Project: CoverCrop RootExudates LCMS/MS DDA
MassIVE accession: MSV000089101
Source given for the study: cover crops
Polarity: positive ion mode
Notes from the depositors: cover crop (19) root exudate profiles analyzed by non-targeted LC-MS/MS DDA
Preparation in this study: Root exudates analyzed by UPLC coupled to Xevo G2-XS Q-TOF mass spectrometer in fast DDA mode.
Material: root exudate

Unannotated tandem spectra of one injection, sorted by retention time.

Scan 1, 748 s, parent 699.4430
{"ions": [[352.9007, 999], [485.2245, 944], [179.0726, 916], [509.7160, 888], [125.0021, 860], [365.1937, 860], [457.8251, 833], [539.3196, 833], [663.9568, 805], [621.4163, 721], [440.0757, 666], [569.2183, 666], [409.7757, 610], [431.1789, 610], [505.1883, 610], [479.2022, 583], [608.3340, 583], [510.2659, 555], [515.3206, 555], [577.3563, 555], [636.5081, 555], [183.1142, 527], [321.1663, 527], [428.1666, 527], [274.0932, 500], [389.1207, 500], [508.2720, 500], [658.3674, 500]]}

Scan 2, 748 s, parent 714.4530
{"ions": [[714.4545, 999], [468.1786, 220], [133.0984, 207], [572.3367, 121], [175.1382, 113], [386.2789, 102], [444.6787, 100], [303.2807, 89], [153.0959, 87], [188.1152, 87], [537.2648, 81], [440.8828, 76], [483.2926, 76], [678.3840, 71], [288.1301, 68], [140.0699, 66], [376.7080, 63], [452.1843, 63], [394.8783, 60], [473.3323, 60], [183.0810, 55], [218.9270, 55], [319.1492, 55], [590.4222, 55], [612.2966, 55], [304.1875, 52], [428.2936, 52], [467.3287, 52]]}

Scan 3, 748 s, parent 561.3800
{"ions": [[561.3818, 999], [362.2586, 422], [464.4796, 143], [157.0868, 127], [323.3028, 127], [101.0642, 118], [224.1726, 118], [489.3372, 118], [430.0057, 110], [458.4115, 105], [544.3981, 105], [245.1383, 101], [247.0411, 101], [160.0722, 97], [227.2082, 93], [362.2089, 93], [143.0833, 89], [479.2169, 89], [417.3282, 84], [239.0022, 80], [313.9219, 80], [515.2162, 80], [161.0745, 76], [176.1322, 76], [210.1815, 76], [321.1393, 76], [384.1429, 76], [467.3258, 76]]}

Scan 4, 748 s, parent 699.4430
{"ions": [[616.9937, 999], [639.8131, 853], [609.6832, 728], [131.0693, 707], [429.2472, 645], [435.0597, 603], [609.3967, 603], [534.2676, 583], [513.2687, 541], [638.2713, 541], [343.2147, 500], [395.2666, 500], [449.1767, 500], [549.3036, 500], [558.1865, 500], [601.4429, 500], [658.0044, 500], [73.0466, 478], [663.4854, 478], [389.1780, 458], [663.9450, 458], [321.1944, 437], [434.3940, 437], [653.8239, 437], [102.0511, 416], [254.1459, 416], [301.0720, 416], [624.2944, 416]]}

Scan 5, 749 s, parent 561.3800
{"ions": [[561.3865, 999], [392.3401, 104], [530.1937, 92], [380.7453, 75], [224.1180, 67], [327.6623, 65], [331.1949, 65], [516.2712, 63], [521.2772, 61], [261.1060, 56], [159.1413, 48], [387.1099, 48], [416.6810, 48], [183.1151, 46], [316.9458, 46], [230.1554, 44], [269.1118, 44], [496.3421, 44], [159.1162, 42], [363.2609, 42], [516.2361, 42], [525.2538, 40], [309.1155, 38], [436.7204, 38], [519.0895, 38], [544.3590, 38], [241.1165, 36], [299.9576, 36]]}

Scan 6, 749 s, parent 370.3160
{"ions": [[216.1718, 999], [335.2812, 916], [107.0799, 888], [368.1962, 888], [354.2747, 833], [201.1269, 777], [156.0530, 749], [117.0750, 721], [298.1085, 721], [212.1245, 694], [270.9672, 694], [363.4296, 694], [169.0491, 666], [179.1121, 666], [260.1145, 666], [354.2318, 666], [169.1055, 611], [161.0425, 583], [260.0105, 583], [166.0886, 555], [187.0471, 555], [189.0751, 555], [203.1478, 555], [272.1776, 555], [329.1776, 555], [175.0586, 500], [179.0679, 500], [229.0815, 500]]}

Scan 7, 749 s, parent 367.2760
{"ions": [[326.3449, 999], [185.1014, 277], [152.0200, 220], [196.0757, 220], [321.1710, 206], [147.0824, 201], [97.1048, 158], [265.1532, 139], [183.1290, 129], [254.1229, 129], [177.1726, 124], [256.2775, 119], [325.2639, 119], [119.0585, 115], [327.3464, 115], [252.0564, 110], [327.3641, 105], [81.0666, 100], [91.0243, 100], [297.2637, 100], [83.0892, 96], [166.9220, 96], [175.1088, 96], [179.0664, 96], [179.1781, 96], [191.1118, 96], [200.1391, 96], [296.0943, 96]]}

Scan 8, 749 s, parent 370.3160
{"ions": [[314.2464, 999], [312.2025, 975], [120.0932, 950], [168.0790, 804], [177.1571, 804], [171.1212, 780], [187.0079, 731], [222.1255, 731], [352.2229, 707], [239.0899, 683], [144.0651, 658], [178.9746, 633], [221.1212, 633], [257.1384, 633], [175.0357, 609], [179.1422, 585], [217.1033, 585], [164.0789, 560], [153.0287, 536], [353.2270, 536], [131.0910, 512], [209.0766, 512], [149.1350, 487], [151.0400, 487], [180.0800, 487], [266.3160, 487], [268.0081, 487], [285.1681, 487]]}

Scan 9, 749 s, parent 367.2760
{"ions": [[326.3559, 999], [309.1379, 840], [109.1009, 613], [205.0824, 560], [95.0844, 493], [81.0749, 480], [161.1399, 400], [137.1321, 373], [137.0603, 360], [309.2508, 346], [119.0884, 333], [317.3226, 333], [163.1533, 320], [257.1908, 320], [295.1210, 320], [298.1276, 306], [321.1589, 306], [293.1351, 293], [240.1718, 280], [256.2686, 280], [279.1554, 280], [310.0527, 280], [195.0978, 266], [219.2122, 266], [97.0995, 253], [119.0089, 253], [135.1218, 253], [185.1408, 253]]}

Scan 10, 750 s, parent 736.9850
{"ions": [[736.9915, 999], [160.0752, 33], [509.7731, 21], [521.7715, 21], [519.3149, 20], [708.1652, 18], [433.2965, 17], [577.3330, 17], [673.4143, 17], [674.5049, 17], [601.2994, 16], [608.4531, 16], [378.2846, 16], [439.2986, 16], [516.0951, 16], [661.0662, 16], [639.5478, 15], [675.3421, 15], [391.1588, 14], [706.3381, 14], [599.4406, 14], [655.3136, 14], [271.1800, 13], [618.4412, 13], [694.3501, 13], [697.0735, 13], [427.2781, 13], [723.5944, 13]]}

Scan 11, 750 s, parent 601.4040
{"ions": [[601.4006, 999], [293.1899, 263], [508.2917, 235], [287.0880, 217], [555.4316, 217], [157.1278, 185], [159.1369, 175], [264.8283, 157], [389.8007, 138], [81.0371, 134], [487.3367, 129], [575.3199, 125], [487.3067, 120], [209.1315, 111], [268.0850, 111], [445.2741, 111], [524.2579, 111], [375.0400, 106], [146.0587, 102], [202.1483, 102], [331.2029, 102], [590.3799, 102], [158.9721, 97], [349.2252, 97], [490.2896, 97], [507.3085, 97], [519.3203, 97], [560.3435, 97]]}

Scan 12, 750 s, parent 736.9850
{"ions": [[251.0318, 999], [511.3377, 810], [570.9206, 783], [656.9771, 783], [283.2688, 756], [479.9453, 756], [719.5608, 756], [333.1627, 729], [115.0779, 702], [387.2021, 702], [489.2088, 702], [354.3284, 675], [207.0545, 648], [524.3563, 648], [186.1193, 621], [654.9511, 621], [347.2396, 594], [404.2493, 594], [534.2075, 594], [581.0011, 567], [177.1079, 540], [281.1039, 540], [379.2350, 540], [462.3038, 540], [523.4771, 540], [622.3532, 540], [653.4412, 540], [670.4623, 540]]}

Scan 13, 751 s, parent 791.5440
{"ions": [[791.5492, 999], [668.2186, 169], [669.2237, 131], [699.2350, 89], [668.2325, 80], [412.1281, 78], [411.1188, 74], [707.3500, 70], [424.1213, 65], [731.2476, 55], [442.1451, 54], [355.0911, 53], [413.1226, 50], [310.8642, 48], [752.0369, 48], [618.3297, 46], [384.1532, 41], [117.0922, 39], [360.4400, 37], [412.1039, 36], [327.0908, 34], [422.1171, 34], [670.2504, 34], [295.1638, 32], [473.1859, 32], [424.1341, 30], [443.1436, 30], [731.2825, 30]]}

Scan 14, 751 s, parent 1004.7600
{"ions": [[1004.7458, 999], [157.1215, 218], [887.3687, 82], [945.0306, 82], [157.1134, 75], [822.9478, 73], [175.1457, 72], [974.4543, 65], [805.5288, 62], [987.7206, 62], [814.3277, 58], [465.3500, 55], [280.1571, 50], [99.0789, 47], [99.0473, 43], [960.9295, 42], [603.3256, 40], [665.7339, 40], [117.0876, 38], [407.3026, 38], [671.4527, 38], [255.0830, 37], [283.8481, 37], [390.2928, 37], [912.5494, 37], [160.0786, 33], [357.0730, 33], [453.2237, 33]]}

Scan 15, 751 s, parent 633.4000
{"ions": [[633.4061, 999], [160.0834, 150], [478.2675, 142], [596.0518, 142], [318.2151, 120], [301.1806, 111], [345.9302, 111], [191.0539, 108], [593.4085, 103], [407.9122, 89], [577.8651, 81], [222.1711, 75], [605.3636, 72], [225.1646, 69], [97.0602, 67], [351.3319, 67], [477.4026, 67], [550.3735, 67], [630.2362, 67], [102.0648, 61], [397.3470, 61], [502.3189, 61], [565.3721, 61], [222.1517, 58], [329.2277, 58], [606.1559, 58], [626.3495, 58], [128.0515, 56]]}

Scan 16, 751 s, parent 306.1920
{"ions": [[62.9855, 999], [121.0359, 990], [291.1030, 643], [277.0963, 642], [291.1181, 505], [160.0764, 463], [244.0969, 463], [265.1844, 452], [277.1858, 452], [263.1776, 442], [145.0377, 421], [272.3384, 389], [235.1312, 379], [144.9674, 347], [250.1519, 326], [250.1666, 326], [138.1232, 315], [121.0289, 313], [291.2212, 305], [170.0674, 295], [232.1250, 295], [264.0799, 284], [290.1062, 273], [91.0531, 252], [205.8445, 252], [260.0908, 252], [276.0739, 242], [279.2058, 242]]}

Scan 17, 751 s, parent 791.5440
{"ions": [[791.5368, 999], [670.2647, 499], [700.2466, 375], [669.2459, 335], [668.2167, 321], [413.1486, 293], [668.2365, 271], [411.0953, 221], [411.1327, 218], [699.2463, 182], [442.1454, 168], [699.2261, 164], [731.2634, 157], [730.2672, 150], [543.2015, 125], [297.0888, 121], [429.2491, 118], [444.1835, 118], [387.2456, 114], [413.1215, 114], [773.4514, 107], [444.1466, 100], [449.2945, 100], [566.2737, 100], [327.0857, 90], [160.0832, 89], [540.1692, 89], [730.3871, 89]]}

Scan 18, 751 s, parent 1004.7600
{"ions": [[1004.7681, 999], [157.1208, 203], [99.0882, 122], [157.1293, 122], [922.8763, 75], [215.1613, 68], [273.1960, 66], [814.3015, 48], [389.2907, 46], [651.2322, 46], [215.1731, 44], [491.1215, 42], [798.1483, 42], [709.9149, 41], [175.1326, 39], [685.2783, 37], [713.7666, 37], [469.6626, 36], [610.1654, 36], [158.1296, 34], [444.3686, 34], [926.3084, 34], [115.0801, 32], [117.0972, 32], [132.0736, 32], [139.1155, 32], [425.3180, 32], [459.2564, 32]]}

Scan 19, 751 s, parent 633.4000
{"ions": [[633.4078, 999], [394.4115, 116], [452.0983, 95], [189.0999, 88], [145.0028, 83], [619.7217, 80], [316.9489, 78], [221.1310, 70], [541.2040, 70], [230.9215, 68], [563.0098, 63], [203.1696, 60], [239.1492, 60], [491.2346, 60], [556.8338, 60], [576.1166, 60], [601.4744, 60], [117.0883, 58], [186.1333, 58], [193.1249, 53], [241.1113, 53], [308.6924, 53], [365.7212, 53], [389.1919, 53], [471.1595, 53], [489.1785, 53], [359.0915, 50], [384.2117, 50]]}

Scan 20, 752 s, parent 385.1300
{"ions": [[256.0971, 999], [370.1356, 748], [255.0885, 520], [371.1321, 520], [385.1245, 446], [255.0991, 378], [268.0987, 353], [215.1010, 347], [257.1108, 285], [224.0646, 252], [244.1057, 244], [161.1358, 235], [163.1485, 235], [142.0711, 227], [371.1509, 218], [254.1765, 210], [283.2432, 210], [358.1429, 210], [370.1168, 210], [119.0949, 202], [175.1428, 202], [240.1460, 202], [356.1237, 202], [130.0622, 185], [269.1224, 185], [325.2744, 185], [175.0577, 176], [270.1063, 176]]}

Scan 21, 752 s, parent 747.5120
{"ions": [[747.5215, 999], [140.0747, 46], [630.3826, 43], [124.0918, 40], [305.1390, 40], [689.3704, 35], [519.0287, 34], [719.4744, 34], [279.0893, 28], [451.4239, 27], [558.2854, 27], [635.8932, 27], [173.1160, 26], [299.7297, 26], [586.3020, 26], [525.2082, 25], [441.1374, 24], [643.1705, 24], [671.4594, 24], [365.2090, 23], [376.1135, 21], [483.9529, 21], [655.2296, 21], [656.2438, 21], [676.9431, 21], [543.3443, 21], [637.3157, 20], [579.9764, 19]]}

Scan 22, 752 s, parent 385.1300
{"ions": [[243.0997, 999], [370.1289, 512], [255.0918, 463], [269.1180, 384], [258.1557, 299], [121.1062, 286], [269.1498, 274], [126.1066, 268], [181.0902, 262], [98.1120, 231], [369.1303, 219], [299.1701, 213], [241.1082, 207], [312.0885, 195], [243.0068, 183], [345.0005, 183], [371.1293, 182], [151.0569, 171], [190.1694, 171], [257.1060, 171], [268.1054, 171], [357.1607, 171], [211.0823, 164], [288.8496, 164], [149.1380, 158], [234.7531, 158], [239.0904, 158], [317.1709, 158]]}

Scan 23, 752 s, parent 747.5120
{"ions": [[173.1221, 999], [692.5168, 953], [553.0037, 892], [717.3448, 859], [185.1157, 707], [261.2256, 661], [674.4792, 569], [493.2066, 446], [59.0496, 430], [702.5038, 400], [612.7430, 384], [716.3881, 384], [160.0829, 369], [313.2204, 369], [387.2336, 369], [451.3483, 369], [225.0940, 354], [517.7635, 338], [624.4199, 338], [463.2553, 323], [506.2090, 323], [577.2983, 323], [216.9221, 307], [219.1298, 307], [298.1044, 307], [464.1724, 307], [557.1692, 307], [710.4606, 307]]}

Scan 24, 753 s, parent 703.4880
{"ions": [[703.4978, 999], [157.1086, 42], [546.2454, 34], [135.1109, 33], [508.1823, 32], [371.1096, 29], [241.1445, 27], [418.4537, 27], [596.3923, 26], [503.3292, 25], [185.1095, 24], [172.9982, 23], [355.2651, 23], [663.3945, 23], [535.2599, 22], [191.0983, 20], [390.1569, 20], [521.2239, 20], [646.3260, 20], [611.9248, 19], [461.0857, 19], [493.9453, 19], [504.3148, 19], [311.2994, 18], [668.4866, 17], [112.0885, 16], [117.0876, 16], [516.2228, 16]]}

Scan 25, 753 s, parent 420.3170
{"ions": [[379.3111, 999], [378.2231, 675], [380.3003, 589], [280.1421, 467], [379.3263, 389], [321.1352, 381], [95.0870, 372], [311.2389, 346], [135.1155, 286], [107.0871, 268], [59.0630, 251], [340.2640, 234], [182.0658, 225], [219.2080, 216], [233.2270, 216], [404.3111, 216], [141.0831, 208], [257.1114, 208], [304.2119, 208], [172.1481, 199], [379.2570, 199], [161.1341, 190], [288.1880, 190], [420.3163, 190], [115.0523, 182], [147.0813, 182], [171.1140, 173], [175.1543, 173]]}

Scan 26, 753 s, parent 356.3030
{"ions": [[149.1385, 999], [181.0808, 959], [188.1700, 959], [261.1830, 959], [286.1432, 959], [292.1711, 959], [298.0844, 959], [313.1897, 959], [207.0168, 919], [163.1476, 879], [163.0723, 840], [179.0834, 840], [83.0840, 799], [137.1330, 799], [141.1682, 799], [206.0900, 799], [214.1634, 799], [215.0266, 799], [242.1900, 799], [300.2234, 799], [110.1045, 759], [160.1273, 759], [233.8586, 759], [95.0825, 720], [119.0476, 720], [227.0628, 720], [284.2457, 720], [313.7709, 720]]}

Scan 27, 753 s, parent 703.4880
{"ions": [[703.4951, 999], [430.3076, 98], [492.4630, 48], [510.4788, 43], [528.4971, 40], [684.4582, 37], [526.2812, 36], [503.2909, 33], [281.2265, 30], [496.8490, 30], [373.3143, 28], [222.1517, 27], [279.1390, 27], [214.1349, 26], [626.2097, 26], [673.2566, 26], [674.2691, 26], [427.2290, 25], [316.9689, 24], [394.2200, 23], [543.3320, 23], [174.0975, 22], [510.4948, 22], [463.0967, 21], [546.2653, 21], [598.4001, 21], [643.4232, 21], [89.0592, 20]]}

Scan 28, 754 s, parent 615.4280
{"ions": [[133.0955, 999], [161.0983, 992], [203.0173, 960], [327.0601, 592], [524.1439, 576], [160.0768, 510], [222.0589, 480], [331.1693, 448], [217.0159, 432], [339.3701, 432], [363.2098, 432], [120.0790, 416], [231.2208, 416], [585.3421, 416], [455.1157, 400], [239.1572, 384], [333.1976, 384], [365.1610, 384], [571.4496, 384], [79.0555, 352], [475.7932, 352], [359.1334, 336], [373.3024, 336], [280.0809, 320], [349.2545, 320], [367.8913, 320], [455.3093, 320], [495.0568, 320]]}

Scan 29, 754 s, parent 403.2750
{"ions": [[258.2256, 999], [327.2440, 915], [273.1721, 799], [189.0765, 749], [217.1890, 732], [298.2719, 616], [157.1092, 549], [147.0284, 483], [258.1975, 466], [153.1064, 416], [281.2282, 416], [201.0643, 399], [287.2310, 399], [315.0848, 399], [175.1461, 383], [386.2188, 366], [93.0693, 333], [135.0771, 333], [147.1180, 333], [153.0701, 333], [154.0369, 333], [192.0928, 333], [205.1943, 333], [229.0923, 333], [233.0536, 333], [259.1528, 333], [365.3153, 333], [373.1213, 333]]}

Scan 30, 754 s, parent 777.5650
{"ions": [[777.5668, 999], [160.0811, 62], [213.1563, 62], [499.1279, 59], [223.0584, 50], [691.3041, 46], [768.9944, 40], [684.5302, 37], [652.9369, 35], [661.0330, 34], [435.3364, 32], [733.3088, 32], [206.1456, 31], [201.1270, 29], [283.6946, 29], [719.1567, 29], [747.4771, 28], [318.7811, 27], [324.9350, 27], [469.2044, 26], [716.4333, 26], [387.2669, 24], [537.8791, 24], [287.1149, 23], [521.6262, 23], [604.4911, 23], [648.4119, 23], [186.1211, 22]]}

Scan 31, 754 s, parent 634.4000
{"ions": [[593.4323, 999], [193.2053, 552], [623.0908, 434], [295.2641, 394], [599.5217, 381], [397.9709, 368], [101.0624, 355], [215.1803, 355], [599.4466, 355], [480.7439, 342], [472.3052, 329], [251.1743, 315], [466.2843, 302], [231.1586, 289], [475.3011, 289], [281.8443, 276], [425.3503, 276], [587.5688, 276], [606.3909, 276], [117.0901, 263], [606.0569, 263], [130.0452, 250], [404.2230, 250], [548.2182, 250]]}

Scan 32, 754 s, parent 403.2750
{"ions": [[297.2706, 999], [345.2506, 752], [161.1375, 691], [191.0881, 592], [175.1505, 555], [177.1696, 506], [363.2487, 469], [107.9693, 444], [165.0947, 444], [261.1714, 444], [163.1237, 370], [163.0619, 321], [219.1287, 321], [245.8489, 321], [215.1868, 308], [313.2858, 308], [351.3011, 308], [167.0550, 296], [197.1255, 296], [218.1618, 284], [385.3001, 284], [71.0833, 271], [163.1402, 259], [181.0620, 259], [245.1286, 259], [283.2383, 259], [287.1911, 259], [147.1210, 247]]}

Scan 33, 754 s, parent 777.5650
{"ions": [[777.5661, 999], [736.5015, 63], [729.7421, 54], [621.1999, 50], [346.2206, 45], [763.8470, 45], [402.2085, 44], [547.2533, 42], [498.2585, 41], [568.3965, 40], [59.0507, 36], [587.2957, 34], [735.4918, 31], [760.3196, 30], [207.8705, 29], [653.2617, 29], [262.9666, 28], [447.3063, 28], [554.2297, 28], [675.0908, 28], [562.6291, 27], [299.0708, 26], [379.3202, 26], [412.2088, 26], [583.4263, 26], [525.2959, 24], [696.4294, 24], [107.0479, 23]]}

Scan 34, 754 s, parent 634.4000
{"ions": [[391.1571, 999], [483.3729, 877], [299.1489, 852], [215.1127, 780], [519.3137, 731], [438.7565, 707], [449.5122, 707], [413.1175, 682], [568.8909, 682], [606.3591, 658], [209.1190, 633], [257.1002, 633], [605.3902, 633], [542.9800, 609], [533.3450, 560], [614.7104, 560], [353.2852, 536], [434.1931, 536], [509.3422, 536], [565.8433, 536], [606.7133, 536], [217.1617, 512], [330.9054, 512], [413.2124, 512], [589.4349, 512], [305.2267, 487], [531.3241, 487], [374.1186, 463]]}

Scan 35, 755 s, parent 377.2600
{"ions": [[149.0430, 999], [163.0527, 508], [149.1457, 384], [191.0923, 338], [163.0625, 320], [165.1723, 274], [189.0829, 234], [177.0753, 206], [205.1116, 194], [107.0824, 189], [138.0925, 179], [148.0382, 179], [360.2703, 169], [146.0999, 149], [177.0836, 144], [115.0604, 135], [235.1076, 135], [151.0631, 130], [175.1469, 130], [337.2074, 130], [111.1172, 125], [147.1173, 120], [186.1235, 120], [319.1956, 120], [320.1165, 120], [147.0292, 115], [360.2922, 115], [109.0957, 110]]}

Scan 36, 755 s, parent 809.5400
{"ions": [[809.5465, 999], [751.5303, 229], [553.4337, 190], [704.3631, 190], [467.3237, 185], [285.1079, 171], [432.1842, 171], [673.3438, 171], [696.3815, 171], [175.1445, 146], [290.6825, 137], [556.1855, 137], [101.0600, 132], [415.2664, 127], [511.8176, 122], [593.3253, 117], [783.4420, 117], [695.3013, 112], [360.0161, 107], [491.4220, 107], [698.9810, 107], [379.1189, 103], [243.1221, 98], [254.0914, 98], [455.3093, 98], [650.5483, 98], [747.5159, 98], [748.3962, 98]]}

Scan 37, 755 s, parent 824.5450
{"ions": [[824.5533, 999], [794.2942, 72], [594.7952, 66], [673.4185, 58], [685.8585, 51], [522.8268, 39], [574.2767, 37], [585.2352, 30], [784.9175, 30], [463.0168, 29], [691.8002, 29], [289.1383, 28], [793.3353, 28], [389.2935, 26], [592.4238, 26], [680.2959, 26], [795.1006, 26], [145.1202, 25], [492.1668, 25], [262.1208, 24], [516.2678, 24], [657.4335, 24], [734.9244, 24], [766.9479, 24]]}

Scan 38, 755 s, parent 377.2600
{"ions": [[163.0614, 999], [191.0908, 748], [177.0800, 685], [315.3195, 524], [129.0710, 391], [177.0697, 294], [234.1560, 294], [192.1023, 286], [191.1858, 279], [149.0487, 272], [327.2933, 258], [153.0716, 245], [173.1422, 245], [263.8842, 245], [166.1778, 231], [359.1453, 217], [319.2325, 210], [173.1339, 203], [348.2125, 203], [131.0906, 196], [174.0176, 196], [272.2413, 196], [205.1150, 189], [260.2123, 189], [121.0966, 182], [153.0368, 182], [164.0658, 182], [123.0309, 175]]}

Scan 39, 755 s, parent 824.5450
{"ions": [[824.5385, 999], [555.2243, 248], [614.4290, 207], [553.1971, 160], [722.3357, 126], [664.2478, 113], [646.4830, 100], [695.3732, 94], [396.2293, 85], [476.2745, 72], [638.4111, 72], [749.3469, 69], [477.2022, 66], [262.9040, 63], [401.0282, 63], [533.2631, 63], [612.9163, 63], [623.4997, 63], [671.2504, 63], [425.2712, 60], [810.9434, 60], [143.1021, 57], [443.1352, 57], [556.2264, 57], [628.8560, 57], [668.3481, 57], [815.4106, 57]]}

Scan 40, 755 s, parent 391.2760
{"ions": [[163.0571, 999], [341.3205, 825], [148.1266, 821], [287.2717, 806], [294.2975, 806], [374.3073, 733], [121.1084, 689], [135.1163, 542], [203.1740, 542], [189.1633, 454], [177.0540, 425], [198.1928, 425], [264.9877, 410], [121.1029, 410], [95.0840, 402], [151.0681, 396], [204.1827, 381], [219.1238, 381], [95.0882, 366], [350.3084, 366], [360.0916, 366], [149.0418, 352], [301.1832, 352], [105.0683, 337], [138.0341, 337], [151.0581, 337], [213.1682, 337], [130.0622, 322]]}

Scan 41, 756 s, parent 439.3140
{"ions": [[399.2723, 999], [399.2576, 571], [245.1857, 539], [398.2613, 444], [379.2487, 301], [87.0544, 293], [241.2613, 262], [419.7767, 222], [105.0392, 206], [110.0680, 198], [210.9271, 198], [215.9989, 190], [349.2910, 190], [357.8158, 190], [255.0298, 182], [398.3047, 182], [339.9894, 174], [277.2559, 166], [422.3084, 158], [133.0843, 151], [252.1790, 151], [294.2306, 151], [421.3986, 151], [69.0331, 143], [184.1798, 143], [295.0373, 143], [387.2664, 143], [390.3108, 143]]}

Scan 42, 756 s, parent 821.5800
{"ions": [[821.5895, 999], [777.2560, 164], [596.3862, 140], [730.2553, 138], [159.1499, 100], [539.1552, 79], [471.1913, 77], [659.9362, 61], [639.1058, 58], [160.0758, 54], [730.1930, 52], [747.3845, 52], [410.0988, 51], [623.3863, 51], [389.2734, 49], [509.4006, 49], [146.0612, 47], [364.2021, 47], [321.0862, 44], [442.1411, 44], [505.3449, 44], [516.2830, 44], [691.9424, 42], [705.4913, 42], [788.0490, 42], [414.1275, 40], [670.2288, 40], [699.2139, 40]]}

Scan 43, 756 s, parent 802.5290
{"ions": [[802.5245, 999], [398.2818, 200], [442.2137, 112], [537.1731, 76], [767.9861, 63], [646.8203, 59], [509.7935, 57], [241.2451, 55], [545.2018, 55], [367.2283, 49], [474.1854, 49], [567.3887, 49], [160.0794, 47], [299.3016, 47], [642.3012, 47], [658.3815, 47], [114.0787, 45], [435.1193, 45], [576.2089, 45], [529.0933, 41], [611.8597, 41], [754.3586, 41], [243.1302, 39], [364.1259, 39], [443.1812, 39], [563.3560, 39], [610.2606, 39], [686.4963, 39]]}

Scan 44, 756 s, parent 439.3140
{"ions": [[399.2734, 999], [206.0462, 454], [137.1393, 323], [272.1184, 269], [422.3022, 231], [109.1021, 192], [196.0472, 192], [397.2742, 192], [231.0317, 184], [269.1102, 184], [212.1647, 177], [112.9594, 169], [273.1768, 169], [297.0504, 169], [399.1798, 169], [313.1395, 146], [349.2353, 146], [259.1545, 138], [301.1009, 138], [366.1609, 138]]}

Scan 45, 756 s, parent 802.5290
{"ions": [[802.5302, 999], [374.1674, 128], [374.0244, 72], [762.9830, 35], [195.1482, 34], [317.1283, 30], [630.2003, 30], [343.1083, 29], [389.2859, 29], [125.0212, 28], [273.1335, 28], [346.1548, 28], [425.0500, 28], [461.2000, 28], [627.2867, 28], [653.8196, 28], [729.4315, 28], [788.2062, 28], [159.1360, 25], [526.2150, 25], [659.5750, 25], [233.1759, 24], [305.1189, 24], [321.0842, 24], [507.0643, 24], [537.2458, 24], [594.3661, 24], [375.2631, 23]]}

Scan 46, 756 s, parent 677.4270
{"ions": [[345.2018, 999], [536.2258, 675], [534.3600, 634], [281.1661, 608], [339.3542, 526], [478.1837, 513], [111.1191, 432], [458.9449, 419], [627.2222, 405], [568.3344, 392], [447.1732, 378], [210.9520, 364], [478.3127, 364], [185.0712, 351], [479.1930, 351], [585.0040, 324], [346.0844, 311], [659.4008, 297], [156.9424, 283], [249.1707, 283], [346.2050, 283], [409.1078, 283], [447.2551, 283], [548.7454, 283], [248.1388, 270], [398.1700, 270], [535.2939, 257], [160.0738, 243]]}

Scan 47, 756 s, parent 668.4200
{"ions": [[281.2584, 999], [653.2332, 823], [371.7462, 725], [545.4222, 725], [175.1284, 706], [176.0640, 706], [248.1953, 647], [646.3945, 627], [508.2142, 549], [593.3650, 549], [319.2296, 529], [350.2099, 529], [488.2997, 529], [641.4298, 509], [135.0833, 490], [184.1356, 490], [295.6907, 470], [233.1403, 451], [490.3211, 451], [300.0828, 411], [473.0146, 411], [634.9059, 411], [650.4589, 411], [279.1572, 392], [314.2417, 392], [303.2264, 372], [613.4024, 372], [217.0651, 353]]}

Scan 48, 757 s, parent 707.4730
{"ions": [[707.4656, 999], [336.0615, 138], [181.1229, 129], [461.2360, 111], [678.3849, 111], [333.8951, 108], [486.2617, 93], [221.1358, 81], [265.2038, 81], [277.0855, 81], [508.8158, 78], [518.2885, 78], [503.2534, 66], [105.0711, 63], [197.1365, 63], [355.1201, 63], [580.2647, 63], [133.0861, 60], [481.2953, 60], [649.3947, 60], [677.3284, 60], [689.3708, 60], [690.8415, 60], [700.4857, 60], [644.6351, 57], [677.9257, 57], [686.7765, 57], [695.6090, 57]]}

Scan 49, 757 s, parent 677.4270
{"ions": [[503.8368, 999], [273.7033, 404], [379.1327, 357], [509.3411, 321], [144.0755, 309], [166.0987, 285], [253.1888, 285], [642.4381, 285], [437.2411, 274], [542.0877, 274], [646.4230, 274], [186.9112, 262], [554.4338, 262], [103.0715, 250], [398.1226, 250], [403.0392, 250], [423.0494, 250], [548.1813, 250], [100.0847, 238], [305.2486, 238], [475.1611, 238], [555.9313, 238], [611.5048, 238], [636.9670, 238], [661.5834, 238], [479.2531, 226], [483.2837, 226], [491.4949, 226]]}

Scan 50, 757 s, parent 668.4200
{"ions": [[637.3672, 999], [660.9378, 954], [615.0417, 704], [274.1220, 681], [160.0817, 658], [484.4244, 636], [495.4084, 590], [578.8641, 590], [639.1848, 590], [193.1356, 568], [222.9627, 545], [587.9233, 545], [640.4158, 545], [601.3467, 538], [203.1465, 522], [650.4070, 522], [636.3109, 500], [480.9206, 477], [101.0974, 454], [165.1189, 454], [534.1086, 454], [594.3239, 454], [597.4119, 454], [601.3656, 454], [608.2609, 454], [164.9265, 431], [381.7393, 431], [511.2486, 431]]}

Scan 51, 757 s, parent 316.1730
{"ions": [[255.2357, 999], [187.0768, 926], [301.1834, 908], [273.1574, 817], [244.1372, 490], [134.0998, 472], [295.7485, 472], [242.1078, 418], [287.1288, 418], [288.1721, 418], [204.1809, 381], [244.1132, 381], [150.1341, 363], [225.0903, 363], [210.1291, 345], [274.1530, 345], [280.2094, 345], [219.1076, 327], [230.1149, 327], [263.0933, 327], [299.2199, 327], [301.0583, 327]]}
